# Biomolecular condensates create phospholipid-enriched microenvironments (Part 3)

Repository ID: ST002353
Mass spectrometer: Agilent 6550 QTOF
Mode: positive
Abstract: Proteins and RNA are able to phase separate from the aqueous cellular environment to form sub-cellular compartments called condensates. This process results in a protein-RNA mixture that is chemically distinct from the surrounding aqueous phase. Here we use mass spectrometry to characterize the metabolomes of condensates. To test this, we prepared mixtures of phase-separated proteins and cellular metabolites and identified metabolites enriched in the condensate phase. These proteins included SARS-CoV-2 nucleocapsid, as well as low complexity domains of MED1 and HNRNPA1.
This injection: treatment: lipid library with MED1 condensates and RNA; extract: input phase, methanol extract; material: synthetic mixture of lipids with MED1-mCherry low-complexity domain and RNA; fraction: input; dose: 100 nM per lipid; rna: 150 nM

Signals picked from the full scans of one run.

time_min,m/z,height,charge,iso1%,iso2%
18.10,297.240,1.0e4,1,26,-
18.10,753.078,3.8e3,-,-,-
18.10,598.955,3.2e3,-,-,-
18.10,162.941,2.4e3,-,-,-
18.10,273.109,2.4e3,-,-,-
18.10,479.163,2.3e3,-,-,-
18.10,404.010,2.2e3,-,-,-
18.10,266.915,2.2e3,-,-,-
18.10,230.177,2.2e3,-,-,-
18.10,287.125,2.1e3,-,-,-
18.12,140.959,1.5e4,-,-,-
18.12,397.160,8.9e3,-,-,-
18.12,339.038,3.7e3,-,-,-
18.12,259.166,3.2e3,-,-,-
18.12,227.128,3.2e3,-,-,-
18.12,377.302,2.4e3,-,-,-
18.12,357.313,2.2e3,-,-,-
18.12,397.265,2.1e3,-,-,-
18.14,327.254,1.0e4,-,-,-
18.14,291.230,6.5e3,-,-,-
18.14,258.949,5.1e3,-,-,-
18.14,365.135,4.9e3,-,-,-
18.14,273.220,4.2e3,-,-,-
18.14,731.096,4.2e3,-,-,-
18.14,349.306,4.0e3,-,-,-
18.14,391.210,3.8e3,-,-,-
18.14,154.049,2.2e3,-,-,-
18.15,292.919,4.6e3,-,-,-
18.15,323.256,3.2e3,-,-,-
18.15,254.146,2.3e3,-,-,-
18.15,658.964,2.2e3,-,-,-
18.15,401.211,2.2e3,-,-,-
18.17,301.142,3.6e4,-,-,-
18.17,687.132,6.4e3,-,-,-
18.17,393.297,4.2e3,-,-,-
18.17,375.215,4.1e3,-,-,-
18.17,229.180,3.7e3,-,-,-
18.17,366.096,3.0e3,-,-,-
18.17,336.078,2.7e3,-,-,-
18.17,300.221,2.6e3,-,-,-
18.17,398.164,2.5e3,-,-,-
18.19,331.188,1.3e4,-,-,-
18.19,226.189,3.5e3,-,-,-
18.19,270.212,3.1e3,-,-,-
18.19,264.243,2.9e3,-,-,-
18.19,285.132,2.8e3,-,-,-
18.19,363.288,2.7e3,-,-,-
18.20,356.153,4.3e3,-,-,-
18.20,215.163,2.9e3,-,-,-
18.20,175.111,2.9e3,-,-,-
18.20,350.197,2.4e3,-,-,-
18.20,171.102,2.3e3,-,-,-
18.22,363.178,1.4e4,-,-,-
18.22,679.418,1.4e4,1,44,-
18.22,305.172,8.4e3,-,-,-
18.22,419.241,7.2e3,-,-,-
18.22,263.199,5.5e3,-,-,-
18.22,367.258,4.0e3,-,-,-
18.22,264.196,3.8e3,-,-,-
18.22,321.205,3.5e3,-,-,-
18.22,339.249,2.8e3,-,-,-
18.22,308.187,2.7e3,-,-,-
18.22,455.312,2.4e3,-,-,-
18.22,306.262,2.0e3,-,-,-
18.24,345.167,1.1e4,-,-,-
18.24,176.139,9.0e3,-,-,-
18.24,299.222,8.0e3,-,-,-
18.24,321.240,5.7e3,-,-,-
18.24,219.103,3.7e3,-,-,-
18.24,257.115,3.6e3,-,-,-
18.24,349.233,3.2e3,-,-,-
18.24,399.315,3.0e3,-,-,-
18.24,242.219,1.9e3,-,-,-
18.25,278.903,9.7e3,-,-,-
18.25,300.885,5.8e3,-,-,-
18.25,341.272,5.2e3,-,-,-
18.25,711.408,3.9e3,-,-,-
18.25,141.065,3.1e3,-,-,-
18.25,185.117,2.8e3,-,-,-
18.25,361.197,2.8e3,-,-,-
18.25,270.143,2.8e3,-,-,-
18.25,294.951,2.6e3,-,-,-
18.25,319.151,2.5e3,-,-,-
18.25,554.991,2.4e3,-,-,-
18.27,365.094,1.4e4,-,-,-
18.27,717.080,1.2e4,-,-,-
18.27,265.142,5.2e3,-,-,-
18.27,313.146,4.4e3,-,-,-
18.27,232.154,3.6e3,-,-,-
18.27,319.225,3.6e3,-,-,-
18.27,213.112,3.2e3,-,-,-
18.27,748.482,3.1e3,-,-,-
18.27,220.934,2.6e3,-,-,-
18.27,319.186,2.5e3,-,-,-
18.27,636.941,2.5e3,-,-,-
18.29,257.177,6.2e3,-,-,-
18.29,335.128,6.0e3,-,-,-
18.29,280.247,2.3e3,-,-,-
18.30,269.209,1.2e4,-,-,-
18.30,211.095,4.4e3,-,-,-
18.30,243.936,2.8e3,-,-,-
18.30,385.340,2.6e3,-,-,-
18.30,243.166,2.6e3,-,-,-
18.30,245.078,2.3e3,-,-,-
18.32,277.144,2.1e4,1,21,-
18.32,244.934,1.1e4,-,-,-
18.32,199.177,9.1e3,-,-,-
18.32,273.216,4.0e3,-,-,-
18.32,253.178,3.7e3,-,-,-
18.32,328.253,3.5e3,-,-,-
18.32,339.155,3.5e3,-,-,-
18.32,349.271,3.4e3,-,-,-
18.32,286.208,3.4e3,-,-,-
18.32,245.187,3.2e3,-,-,-
18.32,413.191,2.7e3,-,-,-
18.32,382.885,2.6e3,-,-,-
18.34,251.162,5.4e3,-,-,-
18.34,336.927,4.1e3,-,-,-
18.34,487.303,3.6e3,-,-,-
18.34,153.090,3.3e3,-,-,-
18.34,327.079,3.2e3,-,-,-
18.34,239.199,3.1e3,-,-,-
18.35,267.230,3.0e3,-,-,-
18.35,217.119,2.9e3,-,-,-
18.35,286.238,2.9e3,-,-,-
18.35,321.275,2.7e3,-,-,-
18.35,208.133,2.4e3,-,-,-
18.37,715.489,9.2e3,-,-,-
18.37,217.082,3.9e3,-,-,-
18.37,281.248,3.3e3,-,-,-
18.37,155.107,3.2e3,-,-,-
18.37,306.174,2.7e3,-,-,-
18.37,397.342,2.4e3,-,-,-
18.37,241.105,2.2e3,-,-,-
18.38,317.172,2.5e4,1,21,-
18.38,291.157,2.2e4,1,23,-
18.38,223.095,9.1e3,-,-,-
18.38,255.194,5.3e3,-,-,-
18.38,261.145,3.9e3,-,-,-
18.38,386.260,3.8e3,-,-,-
18.38,345.201,3.7e3,-,-,-
18.38,289.106,3.2e3,-,-,-
18.38,397.338,2.2e3,-,-,-
18.40,357.310,3.2e3,-,-,-
18.40,201.113,3.0e3,-,-,-
18.40,199.096,2.7e3,-,-,-
18.40,268.162,2.5e3,-,-,-
18.40,427.352,2.4e3,-,-,-
18.42,195.102,6.1e3,-,-,-
18.42,287.235,4.5e3,-,-,-
18.42,273.218,4.5e3,-,-,-
18.42,275.198,3.7e3,-,-,-
18.42,210.156,3.1e3,-,-,-
18.42,256.264,2.3e3,-,-,-
18.42,107.048,2.3e3,-,-,-
18.43,106.086,2.4e4,-,-,-
18.43,357.128,5.2e3,-,-,-
18.43,275.126,4.1e3,-,-,-
18.43,194.117,4.1e3,-,-,-
18.43,363.251,3.6e3,-,-,-
18.43,278.264,3.3e3,-,-,-
18.43,331.223,3.1e3,-,-,-
18.43,421.333,3.0e3,-,-,-
18.43,250.185,2.7e3,-,-,-
18.43,308.300,2.3e3,-,-,-
18.43,373.233,1.9e3,-,-,-
18.45,213.185,6.7e3,-,-,-
18.45,716.493,4.6e3,-,-,-
18.45,184.144,4.1e3,-,-,-
18.45,109.101,3.2e3,-,-,-
18.45,346.171,3.2e3,-,-,-
18.45,207.137,2.6e3,-,-,-
18.45,266.180,2.5e3,-,-,-
18.45,182.080,2.2e3,-,-,-
18.45,657.362,2.1e3,-,-,-
18.45,233.155,2.0e3,-,-,-
18.47,305.246,4.0e3,-,-,-
18.47,305.208,3.8e3,-,-,-
18.47,233.189,3.6e3,-,-,-
18.47,271.198,3.2e3,-,-,-
18.47,254.146,2.8e3,-,-,-
18.47,65.018,2.8e3,-,-,-
18.47,382.243,2.7e3,-,-,-
18.47,181.122,2.6e3,-,-,-
18.47,179.107,1.9e3,-,-,-
18.48,280.162,6.5e3,-,-,-
18.48,296.210,5.9e3,-,-,-
18.48,359.183,5.5e3,-,-,-
18.48,289.247,4.9e3,-,-,-
18.48,259.199,4.9e3,-,-,-
18.48,308.279,3.6e3,-,-,-
18.48,197.117,3.0e3,-,-,-
18.48,199.134,2.9e3,-,-,-
18.48,197.080,2.8e3,-,-,-
18.48,387.285,2.7e3,-,-,-
18.48,397.266,2.5e3,-,-,-
18.48,295.260,2.3e3,-,-,-
18.48,262.144,2.3e3,-,-,-
18.50,141.091,5.1e3,-,-,-
18.50,102.055,3.9e3,-,-,-
18.50,365.251,3.0e3,-,-,-
18.50,331.258,2.9e3,-,-,-
18.50,290.146,2.7e3,-,-,-
18.50,385.132,2.6e3,-,-,-
18.52,255.157,6.7e3,-,-,-
18.52,376.211,5.3e3,-,-,-
18.52,275.236,3.5e3,-,-,-
18.52,537.023,2.7e3,-,-,-
18.52,292.275,2.3e3,-,-,-
18.53,335.180,1.2e4,-,-,-
18.53,122.096,7.3e3,-,-,-
18.53,338.342,5.4e3,-,-,-
18.53,238.142,4.4e3,-,-,-
18.53,341.241,3.5e3,-,-,-
18.53,143.081,3.2e3,-,-,-
18.53,340.082,3.1e3,-,-,-
18.55,265.179,9.3e3,-,-,-
18.55,309.171,7.5e3,-,-,-
18.55,317.057,6.3e3,-,-,-
18.55,213.149,5.7e3,-,-,-
18.55,267.195,5.6e3,-,-,-
18.55,341.275,4.9e3,-,-,-
18.55,299.256,4.5e3,-,-,-
18.57,303.156,4.6e3,-,-,-
18.57,287.232,4.1e3,-,-,-
18.57,289.175,3.9e3,-,-,-
18.57,261.221,3.3e3,-,-,-
18.58,223.128,5.0e3,-,-,-
18.58,183.101,4.7e3,-,-,-
18.58,95.085,4.7e3,-,-,-
18.58,253.107,3.8e3,-,-,-
18.60,279.268,4.6e3,-,-,-
18.60,181.050,4.6e3,-,-,-
18.60,358.223,4.2e3,-,-,-
18.62,215.128,9.6e3,-,-,-
18.62,210.120,4.5e3,-,-,-
18.62,354.240,4.3e3,-,-,-
18.63,239.126,6.6e3,-,-,-
18.63,355.225,4.3e3,-,-,-
18.63,273.180,4.1e3,-,-,-
18.63,263.162,3.8e3,-,-,-
18.65,209.079,1.1e4,-,-,-
18.65,331.151,9.4e3,-,-,-
18.65,235.132,6.7e3,-,-,-
18.65,241.179,4.5e3,-,-,-
18.67,241.216,7.8e3,-,-,-
18.67,171.138,5.5e3,-,-,-
18.67,371.318,4.5e3,-,-,-
18.68,255.232,6.9e3,-,-,-
18.68,285.171,6.8e3,-,-,-
18.68,643.346,5.8e3,-,-,-
18.68,163.075,5.3e3,-,-,-
18.68,304.900,5.3e3,-,-,-
18.70,381.239,9.5e3,-,-,-
18.70,395.255,4.6e3,-,-,-
18.71,249.184,9.6e3,-,-,-
18.73,303.198,7.6e3,-,-,-
18.73,169.087,6.1e3,-,-,-
18.82,121.051,9.0e3,-,-,-
18.82,205.086,7.5e3,-,-,-
18.82,322.913,7.4e3,-,-,-
18.83,291.267,9.3e3,-,-,-
18.83,269.247,7.9e3,-,-,-
18.83,313.196,7.5e3,-,-,-
18.90,198.159,7.1e3,-,-,-
18.91,323.185,8.5e3,-,-,-
18.91,219.173,7.3e3,-,-,-
18.93,138.091,1.6e4,-,-,-
18.93,249.221,1.2e4,-,-,-
18.95,227.160,8.0e3,-,-,-
18.96,412.281,1.1e4,-,-,-
19.00,227.201,7.9e3,-,-,-
19.03,407.073,1.2e4,-,-,-
19.05,328.112,2.1e4,-,-,-
19.06,379.182,1.2e4,-,-,-
19.10,177.088,8.4e3,-,-,-
19.21,332.103,1.5e4,-,-,-
19.21,267.158,1.1e4,-,-,-
19.34,277.251,9.6e3,-,-,-
19.39,121.051,8.7e3,-,-,-
19.53,420.332,7.9e3,-,-,-
19.54,241.216,9.0e3,-,-,-
19.54,318.088,8.7e3,-,-,-
19.54,249.184,8.0e3,-,-,-
19.59,238.225,9.5e3,-,-,-
19.59,121.051,7.3e3,-,-,-
19.61,239.164,9.1e3,-,-,-
19.62,261.109,9.5e3,-,-,-
19.64,265.253,9.7e3,-,-,-
19.66,165.055,7.6e3,-,-,-
19.66,227.201,7.6e3,-,-,-
19.76,291.265,9.5e3,-,-,-
19.76,215.128,8.3e3,-,-,-
19.77,327.209,1.2e4,-,-,-
19.84,247.094,8.3e3,-,-,-
20.07,327.999,9.7e3,-,-,-
20.07,381.239,9.1e3,-,-,-
20.11,261.109,8.8e3,-,-,-
20.39,385.091,1.6e4,-,-,-
20.47,328.212,9.2e3,-,-,-
20.70,279.199,1.1e4,-,-,-
20.93,265.253,9.9e3,-,-,-
21.00,279.199,9.3e3,-,-,-
21.08,149.059,1.2e4,-,-,-
21.08,513.945,9.5e3,-,-,-
21.13,265.252,1.1e4,-,-,-
21.16,379.182,1.5e4,-,-,-
21.20,279.195,1.1e4,-,-,-
21.20,171.134,1.0e4,-,-,-
21.21,327.206,1.1e4,-,-,-
21.30,291.195,9.8e3,-,-,-
21.38,249.221,1.1e4,-,-,-
21.38,327.211,9.6e3,-,-,-
21.45,165.054,1.2e4,-,-,-
21.51,279.196,1.0e4,-,-,-
21.54,461.358,1.4e4,-,-,-
21.59,381.238,1.2e4,-,-,-
21.61,291.195,1.2e4,-,-,-
21.63,236.172,1.0e4,-,-,-
21.71,279.197,1.2e4,-,-,-
21.92,427.281,1.3e4,-,-,-
22.01,149.059,1.3e4,-,-,-
22.11,171.134,1.3e4,-,-,-
22.19,132.065,2.1e4,-,-,-
22.25,171.134,1.2e4,-,-,-
22.44,381.239,1.2e4,-,-,-
22.49,247.129,1.2e4,-,-,-
22.49,249.184,1.1e4,-,-,-
22.65,461.359,1.2e4,-,-,-
22.70,399.249,2.3e4,-,-,-
22.83,513.945,1.5e4,-,-,-
22.92,171.133,1.5e4,-,-,-
22.92,247.129,1.2e4,-,-,-
22.93,332.953,1.5e4,-,-,-
22.95,315.982,1.2e4,-,-,-
23.00,353.239,2.8e4,-,-,-
23.05,306.129,2.8e4,-,-,-
23.08,327.998,3.2e4,-,-,-
23.10,318.938,4.2e4,-,-,-
23.10,328.211,1.4e4,-,-,-
23.11,149.058,1.5e4,-,-,-
23.16,155.069,1.5e4,-,-,-
23.18,314.983,2.1e4,-,-,-
23.21,312.986,2.6e4,-,-,-
23.21,247.128,1.3e4,-,-,-
23.28,209.116,3.9e4,-,-,-
23.40,328.211,1.4e4,-,-,-
23.53,171.133,1.4e4,-,-,-
23.58,310.121,2.8e4,-,-,-
23.68,155.068,1.5e4,-,-,-
23.69,239.162,2.1e4,-,-,-
23.71,204.111,1.5e4,-,-,-
23.79,357.989,1.9e4,-,-,-
23.84,239.162,2.0e4,-,-,-
23.84,238.224,1.7e4,-,-,-
23.91,239.157,2.0e4,-,-,-
23.96,255.122,1.9e4,-,-,-
23.96,204.112,1.5e4,-,-,-
24.01,171.133,1.3e4,-,-,-
24.04,204.110,1.5e4,-,-,-
24.22,327.205,1.3e4,-,-,-
24.37,141.088,1.3e4,-,-,-
24.55,239.160,2.4e4,-,-,-
24.69,213.147,1.1e4,-,-,-
24.70,227.158,1.2e4,-,-,-
24.75,267.157,1.4e4,-,-,-
24.77,181.048,1.1e4,-,-,-
24.80,367.172,1.2e4,-,-,-
24.90,273.216,1.1e4,-,-,-
24.92,287.234,9.2e3,-,-,-
24.92,195.136,7.6e3,-,-,-
24.93,238.115,3.0e4,-,-,-
24.95,292.197,7.8e3,-,-,-
24.97,317.082,2.0e4,-,-,-
24.98,259.198,1.1e4,-,-,-
25.02,137.058,1.4e4,-,-,-
25.03,313.193,1.1e4,-,-,-
25.08,254.145,7.2e3,-,-,-
25.10,183.100,8.7e3,-,-,-
25.10,239.198,7.6e3,-,-,-
25.12,255.157,1.1e4,-,-,-
25.12,332.102,5.9e3,-,-,-
25.13,227.158,1.3e4,-,-,-
25.13,267.192,9.7e3,-,-,-
25.13,249.146,6.4e3,-,-,-
25.13,179.105,5.4e3,-,-,-
25.15,238.142,4.5e4,-,-,-
25.15,165.053,2.4e4,-,-,-
25.15,296.216,2.2e4,-,-,-
25.15,334.169,1.0e4,-,-,-
25.15,285.207,8.7e3,-,-,-
25.15,64.014,7.1e3,-,-,-
25.15,278.260,5.6e3,-,-,-
25.17,209.115,4.0e4,1,16,-
25.17,187.094,1.2e4,-,-,-
25.17,213.111,6.6e3,-,-,-
25.17,217.121,5.6e3,-,-,-
25.17,243.169,5.3e3,-,-,-
25.17,177.127,4.9e3,-,-,-
25.17,270.171,4.7e3,-,-,-
